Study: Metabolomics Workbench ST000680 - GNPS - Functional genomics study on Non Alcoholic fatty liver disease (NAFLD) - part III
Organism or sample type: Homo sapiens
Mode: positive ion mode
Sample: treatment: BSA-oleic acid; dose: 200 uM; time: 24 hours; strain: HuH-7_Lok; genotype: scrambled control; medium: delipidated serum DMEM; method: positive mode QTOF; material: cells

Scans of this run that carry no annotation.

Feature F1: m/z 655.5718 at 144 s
59.0631 33
125.1088 23
300.2792 25
301.1375 37
376.3149 20
377.2776 17
377.3119 22
377.3346 17
524.3794 10
579.5096 188
595.2416 21
597.5147 103
610.3762 14
637.4931 18
638.3135 16
655.5728 999

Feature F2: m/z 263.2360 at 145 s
82.9975 48
101.0085 64
104.9935 170
119.0844 69
123.0735 18
123.0842 70
132.1407 49
133.0996 24
137.0920 19
143.0169 153
143.0574 63
143.0717 13
161.1357 40
180.9715 14
193.1979 15
203.0747 23
221.0955 94
245.2299 149
263.2359 999

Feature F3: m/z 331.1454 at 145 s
91.0557 65
92.0585 79
98.9839 127
149.0200 96
150.0274 90
176.9846 28
192.0984 52
205.0976 126
206.0931 48
220.1241 647
221.1228 31
223.1443 31
225.0606 38
234.1363 42
235.1468 674
236.1200 96
251.1455 33
281.1018 41
282.2499 104
313.1172 37
313.2731 45
313.3311 117
314.1463 234
314.2785 134
331.1468 999

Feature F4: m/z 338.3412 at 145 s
59.0633 842
60.0665 191
60.0832 136
84.0823 48
111.0751 70
135.1166 34
149.0244 136
237.1264 80
253.1491 47
275.2098 37
279.1575 37
280.0903 74
280.1724 99
296.1457 96
303.2912 58
321.2083 93
321.3035 106
321.3182 80
338.3450 999

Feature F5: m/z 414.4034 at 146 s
59.0628 318
59.0860 34
88.1146 86
95.0873 25
102.1290 95
121.0647 14
133.0622 30
211.1396 37
271.1477 32
295.1922 99
295.2076 107
301.1367 89
301.1546 44
343.3067 53
354.2362 139
356.3466 175
361.2982 37
376.3155 259
378.3028 25
378.3289 37
379.3047 50
379.3302 94
396.2419 25
396.3121 25
397.1996 57
397.2687 64
397.3062 172
414.4017 999

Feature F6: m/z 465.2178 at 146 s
59.0622 62
119.0839 129
220.1238 348
223.1464 130
225.0565 79
235.1485 999
237.1624 151
237.1770 60
281.1041 105
301.1461 92
313.1303 184
321.2893 47
322.3046 88
331.1440 975
345.2073 216
347.3014 158
361.1987 119
405.2022 53
405.2307 263
424.3023 123
447.3893 84
465.2180 133

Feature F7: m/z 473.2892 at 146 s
59.0635 999
342.3737 130
413.2785 63
413.3215 63
415.3139 190
415.3326 95
455.3928 100

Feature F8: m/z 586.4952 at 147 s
59.0656 73
133.0858 403
134.0897 294
135.0879 111
177.1104 169
179.1184 170
219.1732 778
220.1786 999
221.1785 904
304.1249 221
371.2234 122
372.2192 765
372.2318 306
373.2207 508
373.2417 788
411.3096 257
449.2676 134
449.2831 303
465.2318 103
482.2233 279
525.2302 218
526.2327 437
526.3290 146
568.4659 76
569.4307 822
569.4545 882
569.4821 341
584.5987 307

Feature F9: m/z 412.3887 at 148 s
59.0632 261
227.1230 44
376.3227 338
377.2980 14
380.1731 14
395.0999 19
412.3867 999

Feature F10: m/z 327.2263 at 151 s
59.0629 9
62.0636 7
80.9720 6
98.9862 30
152.0617 5
174.9895 11
215.0224 5
233.0298 6
250.9916 9
251.0520 13
269.1549 5
309.0425 5
309.3025 10
327.2264 999

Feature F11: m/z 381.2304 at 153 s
321.2090 999
363.3044 103
381.2287 141

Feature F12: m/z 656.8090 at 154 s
525.1786 43
526.1835 42
527.1823 83
581.2398 181
582.2396 85
583.2464 385
637.3036 590
639.3096 999
640.3100 125
654.3317 89
656.8067 204

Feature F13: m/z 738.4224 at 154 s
102.0924 27
102.1288 154
581.2445 92
637.3008 362
738.4136 999

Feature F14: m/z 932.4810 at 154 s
581.2442 103
637.3033 999
654.3284 492
932.4868 81

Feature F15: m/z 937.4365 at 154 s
301.1396 367
637.3052 68
638.3016 54
659.2836 999
937.4345 976

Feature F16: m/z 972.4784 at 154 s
581.2413 193
637.3030 999
638.3094 118
654.3298 400
972.4772 267

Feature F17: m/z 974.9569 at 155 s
581.2391 166
637.3044 999
638.3105 135
639.3093 73
640.3156 45
654.3293 221
659.2850 695
974.9581 777

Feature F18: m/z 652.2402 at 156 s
579.2211 45
581.2352 45
635.2887 999
637.2947 71

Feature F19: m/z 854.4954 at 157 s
581.2395 138
637.3032 999
638.3085 46
654.3306 519
854.4971 46

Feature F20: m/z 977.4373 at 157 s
659.2832 999
660.2918 73
977.4321 778

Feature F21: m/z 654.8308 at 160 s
337.0234 79
393.0859 78
469.1169 51
525.1788 231
526.1821 41
581.2406 703
582.2454 188
637.3027 999
638.3083 619

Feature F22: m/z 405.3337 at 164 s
59.0635 720
119.0831 54
179.1129 43
221.1561 53
233.1510 103
261.1783 80
275.1975 82
352.3088 53
359.3090 87
359.3176 124
369.3187 109
387.3229 999
387.3569 122
388.3018 77

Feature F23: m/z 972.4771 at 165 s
581.2394 135
637.3016 999
638.3096 60
654.3279 261
972.4788 279

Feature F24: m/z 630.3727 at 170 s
100.1137 118
119.0855 92
263.1301 57
397.1920 71
411.1707 27
508.1811 49
531.2729 513
568.2070 26
570.3160 26
630.3773 999

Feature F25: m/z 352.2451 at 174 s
74.0975 999
121.1018 40
153.0969 87
225.1259 47
242.2458 49
251.1908 49
279.0893 178
310.1766 41
317.2035 42
317.2766 69
335.2978 129

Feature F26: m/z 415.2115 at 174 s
59.0666 125
83.0877 29
88.1103 56
102.1347 78
109.1009 27
119.0864 385
135.0792 37
145.1086 62
171.1179 70
177.1259 34
183.1263 58
193.0905 27
219.2079 66
268.0171 42
295.2254 33
308.9883 45
351.2848 60
351.3064 136
354.9369 36
355.1111 48
355.2414 24
369.3055 148
369.3354 37
379.2968 191
379.3136 79
380.2829 25
380.3166 37
380.3421 38
387.3142 55
387.3283 25
397.3077 462
397.3318 81
398.1839 26
398.2994 151
398.3134 43
415.2139 999

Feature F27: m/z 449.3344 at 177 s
59.0631 391
368.3530 34
386.3463 139
414.2966 21
414.3372 78
414.3569 105
449.3329 999

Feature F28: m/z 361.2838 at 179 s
59.0620 928
163.0762 549
164.0755 143
164.0810 63
240.9894 835
301.1365 688
302.1354 43
344.1611 92
361.2876 999

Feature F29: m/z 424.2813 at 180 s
96.9937 26
217.1866 19
222.1288 22
237.1484 319
239.1464 50
245.1838 15
265.1411 36
266.1500 122
315.2780 17
323.2219 17
371.3286 59
389.3398 113
407.3087 29
407.3483 123
422.2652 152
424.2821 999

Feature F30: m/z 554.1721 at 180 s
133.0851 64
177.1099 41
207.0298 107
223.0607 127
267.0011 166
281.0491 163
297.0871 85
327.1964 48
355.0688 548
371.1003 999
419.1781 46
420.1779 86
519.1375 72
537.1583 111
537.4339 561
554.1736 360

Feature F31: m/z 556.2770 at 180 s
89.0606 81
117.0687 74
133.0828 99
159.0798 107
207.0277 49
209.0369 49
223.0585 96
225.0585 160
231.0738 117
253.1158 54
266.9965 126
268.0022 126
268.9976 111
269.0995 98
281.0497 201
282.0501 57
283.0357 43
283.0520 137
343.0130 95
355.0675 322
356.0666 324
357.0627 497
371.0999 319
371.2308 272
372.0853 74
372.0955 74
372.1136 66
373.0901 586
483.1975 113
538.4456 59
539.1347 129
539.2540 999
539.2834 349
539.3924 60
539.4446 407
556.2762 370

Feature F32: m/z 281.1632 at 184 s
149.0222 499
150.0257 821
151.0282 999
205.0838 53
206.0877 100
207.0902 150
281.1610 261

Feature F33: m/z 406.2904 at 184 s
71.0845 17
248.1578 127
248.1763 32
266.1747 245
283.2535 171
283.2769 51
339.3171 13
370.3065 13
371.1978 39
371.3039 39
371.3270 92
388.3227 52
388.3398 60
389.3358 54
406.2879 999

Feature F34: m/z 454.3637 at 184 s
69.0463 157
241.1976 42
311.3113 111
383.3336 185
401.3404 352
413.2343 55
413.2667 999
419.3577 83
437.4416 57

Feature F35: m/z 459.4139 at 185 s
74.0984 732
184.0713 79
301.1008 76
301.1380 999
399.2682 58
403.1909 88
441.3425 61
459.4164 844

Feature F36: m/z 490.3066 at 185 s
100.1147 510
102.1275 94
221.1629 138
249.1690 49
250.1781 586
266.1740 302
362.3021 265
408.3031 999
431.2981 128
455.3118 198
455.3751 527
473.2603 67
490.3043 367

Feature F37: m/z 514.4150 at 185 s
113.0543 56
125.0195 98
129.1040 385
171.0253 184
245.1008 55
291.1516 60
456.3517 226
479.3874 328
497.3774 196
497.4170 157
514.4156 999

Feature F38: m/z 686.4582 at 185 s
149.0223 104
206.1532 45
220.1644 46
221.1757 258
250.1770 314
266.1703 135
279.1600 114
301.1378 95
362.3012 122
391.2840 291
406.2952 110
408.3077 999
669.5240 154

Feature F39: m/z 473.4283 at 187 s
59.0632 999
88.0797 85
88.1125 862
195.0703 100
301.1386 213
340.2995 51
401.2508 56
410.9739 42
413.2647 61
413.2733 71
415.2842 99
455.3144 59
455.3610 128
473.4342 922

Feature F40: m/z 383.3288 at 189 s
81.0742 19
157.0986 18
173.1259 12
201.1272 14
247.2356 13
291.2643 20
301.1384 277
322.9903 23
323.2251 211
324.2341 14
365.3140 35
365.3406 13
383.3246 999
